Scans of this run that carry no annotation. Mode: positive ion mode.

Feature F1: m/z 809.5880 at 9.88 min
124.998 (8)
132.097 (5)
178.112 (5)
184.073 (100)
184.126 (5)
185.077 (9)
313.272 (20)
535.181 (6)
563.483 (7)
639.380 (5)
640.452 (7)
778.537 (8)
794.527 (12)
795.541 (9)
805.593 (8)
806.586 (11)
807.514 (8)
807.606 (6)
809.585 (9)

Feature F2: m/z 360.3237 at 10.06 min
163.078 (5)
360.324 (100)

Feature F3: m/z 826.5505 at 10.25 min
184.073 (100)
185.075 (15)
563.451 (12)
621.431 (8)
695.491 (6)
766.580 (7)
768.593 (11)
804.560 (5)
806.648 (6)
808.605 (8)
809.536 (6)
822.580 (16)
823.524 (7)
823.594 (8)
824.496 (7)
824.578 (6)
826.560 (23)

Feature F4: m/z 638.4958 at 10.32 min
620.489 (5)
638.495 (100)

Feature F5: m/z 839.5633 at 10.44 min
113.057 (8)
117.092 (6)
125.001 (8)
146.982 (12)
173.117 (8)
184.074 (100)
185.079 (19)
208.134 (9)
237.157 (8)
252.186 (5)
273.182 (6)
389.257 (7)
447.292 (9)
505.341 (5)
541.386 (6)
583.252 (11)
622.443 (6)
738.494 (6)
782.530 (6)
803.536 (5)
804.555 (5)
820.549 (13)
822.552 (7)
836.554 (8)
836.615 (6)
837.474 (15)
839.563 (14)

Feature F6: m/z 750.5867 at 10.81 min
117.089 (10)
144.115 (8)
184.074 (22)
202.147 (7)
236.147 (10)
257.253 (7)
313.275 (100)
314.281 (18)
346.219 (7)
474.375 (11)
482.306 (8)
496.358 (8)
497.307 (29)
498.315 (15)
512.361 (14)
513.357 (9)
551.504 (31)
552.516 (17)
584.460 (8)
607.393 (7)
621.406 (8)
718.586 (7)
723.447 (8)
734.590 (10)
748.490 (9)
748.566 (20)
750.581 (65)

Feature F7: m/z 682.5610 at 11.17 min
144.103 (10)
186.128 (7)
383.143 (6)
439.204 (17)
440.209 (13)
441.218 (7)
446.347 (12)
454.349 (8)
472.359 (7)
495.265 (49)
496.268 (20)
551.326 (39)
552.330 (8)
607.394 (16)
608.397 (7)
663.454 (100)
664.455 (59)
665.461 (12)
680.531 (7)
682.562 (70)

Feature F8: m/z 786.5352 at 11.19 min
104.107 (8)
123.090 (21)
124.088 (100)
125.089 (20)
126.110 (6)
286.183 (5)
371.241 (6)
375.232 (5)
495.269 (6)
513.374 (6)
523.387 (4)
533.351 (7)
540.862 (4)
541.346 (8)
606.915 (4)
782.598 (5)
784.609 (17)
784.752 (4)

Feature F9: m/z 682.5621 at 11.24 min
383.138 (10)
439.204 (36)
440.203 (8)
495.266 (85)
496.266 (34)
551.327 (32)
551.424 (4)
552.330 (9)
607.399 (24)
608.401 (8)
663.453 (100)
664.458 (72)
665.455 (17)
665.543 (4)
682.562 (28)

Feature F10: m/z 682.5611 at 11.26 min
439.202 (26)
440.205 (7)
447.351 (5)
495.266 (72)
495.357 (5)
496.271 (20)
497.270 (7)
551.327 (15)
552.330 (11)
607.393 (13)
608.393 (5)
663.455 (100)
664.456 (39)
665.456 (10)
668.018 (4)
682.561 (34)

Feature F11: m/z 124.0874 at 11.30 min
107.060 (10)
124.087 (100)

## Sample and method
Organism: Cyanobacteria
Instrument: maXis
Dataset: Cyanobacteria Plate 32 33 34
Repository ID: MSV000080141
